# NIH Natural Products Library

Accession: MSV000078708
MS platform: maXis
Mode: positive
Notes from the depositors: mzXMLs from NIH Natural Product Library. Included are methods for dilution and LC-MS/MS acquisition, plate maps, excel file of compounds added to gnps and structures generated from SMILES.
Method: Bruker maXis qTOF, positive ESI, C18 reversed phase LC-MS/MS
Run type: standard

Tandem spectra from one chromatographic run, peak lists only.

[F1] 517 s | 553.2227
Mass | norm. int.
125.0964 | 16
128.9522 | 17
133.1006 | 16
149.0460 | 14
158.9612 | 16
175.9514 | 24
207.1368 | 15
217.0933 | 15
226.9558 | 15
261.1743 | 20
263.8637 | 15
265.0353 | 20
275.2079 | 19
283.2627 | 15
291.1042 | 21
298.2652 | 16
298.3440 | 32
299.3524 | 19
302.8751 | 16
313.1792 | 28
315.1758 | 20
403.4063 | 17
437.2213 | 19
550.3554 | 15
550.6235 | 100
551.3683 | 38
551.6295 | 65
551.7196 | 18

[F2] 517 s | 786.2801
Mass | norm. int.
122.0972 | 100
123.1020 | 20
134.9994 | 11
145.0590 | 11
226.9526 | 20
242.9297 | 12
252.8817 | 12
254.1651 | 15
267.2172 | 11
282.1498 | 11
300.1621 | 16
311.1853 | 12
318.1615 | 22
328.1481 | 12
346.1666 | 13
411.2349 | 12
510.3221 | 11
531.2823 | 11
555.3673 | 11
614.3605 | 17
671.1918 | 11
686.4576 | 12
726.4890 | 17
727.4662 | 11
749.4988 | 12
752.9136 | 11
768.2547 | 11
782.5309 | 15

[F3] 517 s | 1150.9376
Mass | norm. int.
226.9489 | 58
239.9146 | 61
265.9576 | 61
267.0025 | 100
283.0350 | 59
284.0427 | 63
285.0039 | 57
299.0713 | 59
302.0651 | 61
318.3106 | 80
319.3092 | 65
322.9185 | 57
355.0642 | 89
357.0926 | 59
358.0689 | 57
359.0269 | 65
361.0260 | 62
437.1298 | 62
447.1189 | 69
557.8842 | 58
592.8109 | 66
641.4525 | 58
672.8583 | 66
796.6688 | 61
887.3647 | 63
919.5900 | 70
1142.9329 | 74
1148.8212 | 68

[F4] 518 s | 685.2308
Mass | norm. int.
107.9695 | 57
143.0977 | 45
147.1158 | 45
171.0987 | 47
212.0872 | 50
216.9405 | 45
217.0959 | 47
226.9501 | 79
239.0492 | 47
298.2808 | 52
302.2243 | 51
311.2955 | 70
372.2989 | 48
379.8327 | 51
381.1488 | 51
387.1521 | 55
441.1949 | 49
449.2511 | 58
519.3693 | 79
519.9620 | 49
520.3628 | 59
534.7701 | 50
647.2272 | 49
675.3855 | 53
681.5525 | 54
682.4694 | 50
682.5876 | 100
683.4375 | 53

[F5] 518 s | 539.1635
Mass | norm. int.
129.9872 | 10
150.0439 | 10
158.9688 | 13
197.9657 | 10
205.1052 | 10
235.0595 | 10
265.0225 | 10
269.9604 | 9
282.2750 | 13
298.9738 | 9
299.0564 | 13
372.1606 | 10
401.2388 | 9
403.2945 | 10
413.1989 | 9
427.2537 | 9
441.2085 | 28
442.2230 | 8
459.2362 | 10
492.3067 | 12
495.5578 | 9
496.7459 | 10
497.0919 | 10
497.2758 | 100
498.2787 | 40
499.2865 | 11
537.2768 | 12
537.3931 | 9

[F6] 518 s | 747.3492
Mass | norm. int.
653.3020 | 5
653.3339 | 5
693.3442 | 18
709.3797 | 100
710.3823 | 29
711.3749 | 21

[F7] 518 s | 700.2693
Mass | norm. int.
158.9651 | 71
164.1138 | 35
193.2257 | 38
203.1007 | 37
228.1406 | 70
229.1349 | 35
230.1513 | 41
248.1410 | 37
274.1481 | 100
287.9853 | 36
292.1462 | 41
311.2860 | 64
312.2925 | 55
313.2990 | 42
318.1865 | 38
320.1480 | 96
354.2064 | 35
416.2015 | 62
507.3324 | 38
518.3159 | 38
528.3250 | 53
529.3330 | 53
567.9991 | 36
584.3997 | 40
630.5311 | 35
640.4570 | 52
667.4076 | 36
697.4606 | 57

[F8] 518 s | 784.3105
Mass | norm. int.
103.0511 | 6
106.0691 | 6
107.9654 | 7
119.0606 | 6
122.0729 | 7
122.0958 | 100
123.0968 | 21
135.1174 | 7
195.0557 | 6
199.0733 | 6
226.9501 | 12
227.9494 | 6
243.9328 | 7
254.1476 | 7
282.1552 | 11
300.1485 | 6
304.1754 | 6
311.9442 | 8
357.1378 | 6
425.3018 | 7
519.9030 | 6
548.8951 | 6
550.3649 | 6
554.3396 | 9
601.4924 | 9
615.3730 | 7
669.4504 | 6
727.4830 | 6

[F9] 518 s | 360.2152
Mass | norm. int.
110.0224 | 87
166.9999 | 78
185.8903 | 74
226.9530 | 100
228.2079 | 83
268.3004 | 89
269.2970 | 74
288.1238 | 65
325.0034 | 22
343.1357 | 80
346.0229 | 11
350.0645 | 63

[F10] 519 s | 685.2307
Mass | norm. int.
156.9105 | 50
211.0598 | 50
226.9525 | 81
231.1794 | 71
283.2547 | 51
308.1284 | 50
343.1399 | 50
374.1719 | 64
386.1860 | 50
441.0048 | 53
449.4753 | 52
461.2906 | 61
495.2749 | 72
497.5453 | 67
505.2686 | 54
510.3500 | 52
518.2623 | 52
519.3729 | 77
552.3320 | 100
582.3143 | 66
603.4913 | 63
632.0371 | 57
644.7141 | 73
646.5346 | 52
660.7411 | 60
683.4343 | 83
683.5455 | 98
683.6011 | 59

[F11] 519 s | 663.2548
Mass | norm. int.
109.0976 | 16
123.1454 | 15
135.0019 | 16
135.9981 | 14
226.9520 | 16
253.8801 | 17
280.2599 | 30
293.8925 | 17
307.0847 | 18
331.2009 | 17
334.9094 | 16
353.7725 | 14
394.2930 | 18
432.3252 | 14
439.1994 | 81
440.2034 | 17
495.0358 | 15
495.1465 | 14
495.2682 | 100
496.2663 | 40
551.3242 | 84
552.3116 | 36
607.3967 | 18
620.3978 | 14
660.4393 | 14
661.2733 | 15
661.3710 | 15
661.4739 | 32

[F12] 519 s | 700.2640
Mass | norm. int.
109.8744 | 27
165.0537 | 29
183.0684 | 31
184.1175 | 35
187.0783 | 30
211.1176 | 27
226.9496 | 100
227.1062 | 35
236.2300 | 35
246.1589 | 52
247.1422 | 34
274.1494 | 27
311.2948 | 48
312.2983 | 36
320.1406 | 45
320.1511 | 38
357.1479 | 32
413.3330 | 27
443.2689 | 28
528.3322 | 37
529.3346 | 59
588.3350 | 49
591.3348 | 31
640.4522 | 81
641.4428 | 41
697.9945 | 30
698.4415 | 29
698.6414 | 29
